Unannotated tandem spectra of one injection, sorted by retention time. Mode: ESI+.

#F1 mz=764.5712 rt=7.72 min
up to 5%: m/z 681.341; 579.499; 413.275; 60.087
5 to 20%: m/z 102.128; 579.537
over 20%: m/z 764.572

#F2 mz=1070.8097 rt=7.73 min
up to 5%: m/z 1070.806; 551.334; 607.373; 1010.619; 495.267; 1061.619; 1010.544; 1010.647; 836.664
5 to 20%: m/z 680.487; 607.392; 809.658; 680.461
over 20%: m/z 663.452

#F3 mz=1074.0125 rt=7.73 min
5 to 20%: m/z 503.104
over 20%: m/z 355.070; 371.101; 429.089; 356.071; 372.102; 445.118; 1039.264; 1038.261; 430.086; 341.019; 446.123; 281.050; 357.069

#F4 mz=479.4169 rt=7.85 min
up to 5%: m/z 88.077
over 20%: m/z 88.113; 89.116

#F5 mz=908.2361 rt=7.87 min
up to 5%: m/z 519.137; 297.083; 503.106; 266.998; 223.064; 299.062; 359.026
5 to 20%: m/z 429.087; 341.018; 281.051
over 20%: m/z 908.236; 371.100; 355.069; 445.119

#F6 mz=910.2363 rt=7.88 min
up to 5%: m/z 446.119; 341.017; 281.050
5 to 20%: m/z 371.101; 355.068; 373.099; 357.067; 445.119; 447.116; 372.100; 356.070; 431.085; 429.088
over 20%: m/z 910.234

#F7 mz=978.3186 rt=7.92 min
up to 5%: m/z 918.115; 876.706; 917.630; 960.711; 809.642; 960.733
over 20%: m/z 978.309; 88.113

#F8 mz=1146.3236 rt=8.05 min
up to 5%: m/z 577.123; 1095.254; 297.081; 221.084
5 to 20%: m/z 503.106; 341.017; 281.051; 519.136
over 20%: m/z 1146.317; 371.100; 1111.283; 355.069; 429.087; 445.118

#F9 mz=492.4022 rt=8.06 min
up to 5%: m/z 362.016; 475.330; 88.113; 411.089; 269.149; 60.082
5 to 20%: m/z 475.295; 363.172; 419.241; 307.111; 251.047; 419.219
over 20%: m/z 102.129; 492.403

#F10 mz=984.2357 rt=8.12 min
5 to 20%: m/z 446.118
over 20%: m/z 371.100; 372.103; 373.097; 445.118; 357.071; 429.077; 431.079; 355.071; 447.120; 430.087; 356.067; 521.134; 341.021

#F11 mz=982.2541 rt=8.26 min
up to 5%: m/z 281.051; 519.138; 503.107; 297.083; 266.999; 299.062; 223.064; 359.028
5 to 20%: m/z 445.119; 429.087; 341.018
over 20%: m/z 982.255; 371.101; 355.070

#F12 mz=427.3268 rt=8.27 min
5 to 20%: m/z 102.133
over 20%: m/z 418.319; 264.271; 162.945; 174.975

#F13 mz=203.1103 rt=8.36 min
5 to 20%: m/z 101.951; 111.006; 161.961; 143.036
over 20%: m/z 101.010; 143.057; 83.000; 119.021; 161.069; 101.018; 161.096

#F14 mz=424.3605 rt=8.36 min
up to 5%: m/z 89.062
5 to 20%: m/z 150.025; 407.308; 303.889; 133.083
over 20%: m/z 239.149; 424.358; 149.021; 407.334; 172.944

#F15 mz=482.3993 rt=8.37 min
up to 5%: m/z 297.150; 281.052; 225.058
5 to 20%: m/z 362.045; 447.299; 320.009; 299.079; 431.069; 89.062
over 20%: m/z 283.176; 465.370; 133.091; 283.052; 177.113

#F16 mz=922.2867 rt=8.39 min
up to 5%: m/z 281.049; 445.122
5 to 20%: m/z 429.086; 341.016; 860.013; 445.107
over 20%: m/z 922.285; 371.101; 355.071

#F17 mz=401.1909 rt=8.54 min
5 to 20%: m/z 88.115; 298.929; 289.056
over 20%: m/z 401.192

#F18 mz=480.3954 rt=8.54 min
up to 5%: m/z 223.054; 102.128
5 to 20%: m/z 463.122; 90.124; 90.096; 241.092; 344.944
over 20%: m/z 88.112; 480.397; 89.117

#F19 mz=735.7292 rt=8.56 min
5 to 20%: m/z 628.281
over 20%: m/z 735.739; 88.112

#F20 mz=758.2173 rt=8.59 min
up to 5%: m/z 221.084; 299.062; 326.967; 359.029; 147.066; 207.031; 295.103
5 to 20%: m/z 281.051; 503.106; 429.088; 341.018; 415.036; 355.070
over 20%: m/z 758.220

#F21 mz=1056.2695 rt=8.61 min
up to 5%: m/z 341.016; 281.051; 519.139; 503.108; 266.999; 297.083; 359.029; 299.062; 415.036
5 to 20%: m/z 355.070; 445.120; 429.090
over 20%: m/z 1056.276; 371.101

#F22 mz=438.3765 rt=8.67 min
5 to 20%: m/z 421.254; 377.959; 149.029; 397.289; 247.976; 272.015; 395.982; 88.114
over 20%: m/z 438.378; 239.148; 421.352; 133.086; 285.169; 256.964

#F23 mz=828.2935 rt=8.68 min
up to 5%: m/z 201.031; 767.918; 351.141
5 to 20%: m/z 768.123; 619.813
over 20%: m/z 828.288; 88.115

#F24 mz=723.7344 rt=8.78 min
up to 5%: m/z 369.354; 177.119
5 to 20%: m/z 636.620; 618.630; 370.351; 607.383; 660.753; 551.318; 580.360; 618.598
over 20%: m/z 706.505; 723.730; 663.455; 88.113

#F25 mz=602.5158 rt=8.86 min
up to 5%: m/z 537.261
5 to 20%: m/z 482.170; 441.312; 414.267; 413.245; 385.328; 212.137; 483.382; 507.142; 482.314; 585.406; 567.313
over 20%: m/z 88.113; 602.517

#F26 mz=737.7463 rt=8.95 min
up to 5%: m/z 432.279; 720.615; 579.529; 264.271; 450.291; 702.552; 431.288
5 to 20%: m/z 702.576; 720.586; 720.509; 650.639
over 20%: m/z 737.746; 88.113; 632.632

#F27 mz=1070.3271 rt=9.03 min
up to 5%: m/z 341.016; 281.052; 519.135; 297.081; 503.101; 415.031; 299.062; 266.999; 1010.173
5 to 20%: m/z 445.118; 355.069; 429.086
over 20%: m/z 1070.322; 371.101

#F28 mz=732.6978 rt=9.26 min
up to 5%: m/z 184.076
5 to 20%: m/z 88.113
over 20%: m/z 732.697

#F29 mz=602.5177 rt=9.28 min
up to 5%: m/z 88.093
5 to 20%: m/z 455.340; 427.305; 483.374; 482.182; 542.204; 524.251
over 20%: m/z 88.113; 602.512

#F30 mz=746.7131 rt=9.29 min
up to 5%: m/z 184.072; 684.395; 88.115; 356.173; 104.003
over 20%: m/z 746.712; 102.128

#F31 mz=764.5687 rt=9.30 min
up to 5%: m/z 704.320
5 to 20%: m/z 102.129
over 20%: m/z 764.570; 579.536

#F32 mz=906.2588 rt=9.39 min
up to 5%: m/z 341.017; 281.051; 221.084; 503.105; 889.228; 295.103; 415.035; 359.028; 299.061; 489.052; 207.032
5 to 20%: m/z 355.069
over 20%: m/z 906.256; 429.088

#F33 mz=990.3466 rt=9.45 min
over 20%: m/z 102.129

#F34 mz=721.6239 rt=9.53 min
up to 5%: m/z 314.147; 257.228
5 to 20%: m/z 59.062; 595.320; 391.281; 580.536; 313.141; 149.027; 451.213
over 20%: m/z 721.624

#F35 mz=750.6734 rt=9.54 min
up to 5%: m/z 733.590
5 to 20%: m/z 549.480; 715.584; 748.147; 343.153; 163.074; 479.418
over 20%: m/z 750.662; 88.113

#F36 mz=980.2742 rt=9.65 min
up to 5%: m/z 341.017; 221.084; 415.036; 963.253; 299.062; 295.102; 963.723; 369.121; 359.028
5 to 20%: m/z 429.088; 503.106; 355.069; 281.051
over 20%: m/z 980.276

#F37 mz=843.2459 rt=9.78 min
5 to 20%: m/z 543.436; 843.243; 261.221; 601.520; 355.071; 317.251; 371.105
over 20%: m/z 545.456; 547.469; 571.475; 597.484; 825.690; 599.501; 573.486

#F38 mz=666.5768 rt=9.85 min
up to 5%: m/z 135.119; 201.130; 135.079; 219.138
5 to 20%: m/z 389.298; 153.094; 429.347; 457.355; 237.222; 443.348; 191.181; 187.112
over 20%: m/z 666.573; 649.557

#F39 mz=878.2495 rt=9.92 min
5 to 20%: m/z 223.067; 577.513; 266.998; 503.106; 578.498
over 20%: m/z 355.069; 371.099; 878.257; 429.089; 281.049; 578.529; 445.113; 341.017; 873.695

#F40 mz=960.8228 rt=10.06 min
up to 5%: m/z 916.724; 943.810; 902.703; 916.695; 878.707; 900.653; 900.724
5 to 20%: m/z 943.783; 916.643; 925.800; 925.780; 902.723
over 20%: m/z 875.707; 960.822

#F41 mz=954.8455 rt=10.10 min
over 20%: m/z 355.069; 371.100; 356.070; 372.100; 357.068; 373.098; 429.088; 445.119; 281.051; 341.017; 431.084; 430.091; 937.752; 446.119

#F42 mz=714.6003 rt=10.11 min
up to 5%: m/z 177.123; 121.100; 215.176; 135.120; 109.106; 235.232
5 to 20%: m/z 385.355; 161.129; 287.279; 441.327; 217.192
over 20%: m/z 369.352; 714.600; 367.330

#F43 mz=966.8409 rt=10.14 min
up to 5%: m/z 488.442; 949.712; 446.370; 949.797; 88.080; 392.170; 549.496; 429.368; 603.546; 575.490
5 to 20%: m/z 88.113
over 20%: m/z 966.838

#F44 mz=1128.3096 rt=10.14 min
up to 5%: m/z 281.051; 1111.289; 221.084; 341.018; 295.103; 577.125; 415.036; 369.122; 299.063; 651.146
5 to 20%: m/z 429.089; 355.070; 503.107
over 20%: m/z 1128.313

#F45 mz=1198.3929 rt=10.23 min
up to 5%: m/z 352.362; 1145.124
5 to 20%: m/z 88.113; 872.762
over 20%: m/z 1198.408

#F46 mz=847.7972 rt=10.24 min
up to 5%: m/z 812.717
5 to 20%: m/z 552.503; 578.520
over 20%: m/z 550.489; 574.489; 576.505; 549.486; 548.474; 602.521; 573.486; 575.501; 547.470; 830.728; 601.515

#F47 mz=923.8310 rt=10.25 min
5 to 20%: m/z 625.516; 575.503; 604.537; 649.518; 603.530; 339.289
over 20%: m/z 602.521; 906.760; 626.520; 601.517; 624.505; 576.503; 650.519; 623.502

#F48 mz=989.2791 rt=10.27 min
5 to 20%: m/z 281.051; 341.014; 903.729; 266.997; 297.084; 503.109; 359.023; 741.173; 223.064
over 20%: m/z 989.284; 355.070; 371.100; 429.091; 445.117

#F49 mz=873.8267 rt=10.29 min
up to 5%: m/z 263.237; 870.961
5 to 20%: m/z 573.486; 577.516; 601.516; 838.733
over 20%: m/z 576.504; 600.505; 575.501; 856.743; 599.501; 574.489; 602.520; 578.519

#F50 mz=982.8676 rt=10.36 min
up to 5%: m/z 828.745; 292.237; 929.649; 964.727
5 to 20%: m/z 599.492; 656.493; 953.730; 853.716; 655.501; 291.235; 657.495
over 20%: m/z 982.870; 965.730; 102.128

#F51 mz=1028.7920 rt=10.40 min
5 to 20%: m/z 356.070; 372.100; 357.069; 429.087; 445.120; 373.097; 447.121; 854.722; 281.053; 341.015; 431.086
over 20%: m/z 1028.786; 355.069; 371.101

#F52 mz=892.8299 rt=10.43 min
up to 5%: m/z 593.388; 339.091; 611.509; 59.064; 323.088
5 to 20%: m/z 827.664; 88.113; 875.725; 575.375; 815.622; 577.519
over 20%: m/z 892.820; 857.709; 845.669

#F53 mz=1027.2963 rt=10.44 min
5 to 20%: m/z 603.563; 371.102; 170.132
over 20%: m/z 1027.291; 355.080; 429.091; 854.732; 876.781; 372.103; 355.066; 1027.310; 853.718; 341.031; 445.116

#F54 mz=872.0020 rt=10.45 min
over 20%: m/z 575.513; 854.721

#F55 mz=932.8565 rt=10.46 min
up to 5%: m/z 601.514; 88.113; 914.891; 929.822; 74.098; 647.491; 577.502; 929.707
5 to 20%: m/z 929.751
over 20%: m/z 932.852; 102.128

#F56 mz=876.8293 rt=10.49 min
up to 5%: m/z 841.759; 873.980; 264.242
5 to 20%: m/z 605.537; 604.536
over 20%: m/z 577.512; 603.526; 602.522; 576.507; 579.525; 578.522; 575.501; 859.765; 601.519

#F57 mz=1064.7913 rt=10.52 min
5 to 20%: m/z 906.724; 371.096; 905.777; 356.074; 429.082; 879.746; 984.752; 445.128; 297.084; 430.096; 906.790
over 20%: m/z 1064.793; 906.756; 355.075

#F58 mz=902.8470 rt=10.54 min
up to 5%: m/z 607.554
5 to 20%: m/z 600.503; 629.539; 578.519; 628.535; 579.522; 577.514; 867.766
over 20%: m/z 603.524; 602.519; 605.538; 604.535; 885.777; 601.512

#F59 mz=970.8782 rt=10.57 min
up to 5%: m/z 935.673; 863.553; 845.540; 905.629; 875.590; 639.304; 893.598; 621.284; 791.529; 761.516; 773.538; 910.698
5 to 20%: m/z 88.114
over 20%: m/z 970.872

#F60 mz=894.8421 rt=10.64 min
up to 5%: m/z 625.521; 577.525; 324.098; 323.097; 59.062
5 to 20%: m/z 847.679; 88.113; 877.712; 817.622; 599.496
over 20%: m/z 894.834; 881.751; 829.657; 859.709

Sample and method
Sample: run type: pooled QC
Study: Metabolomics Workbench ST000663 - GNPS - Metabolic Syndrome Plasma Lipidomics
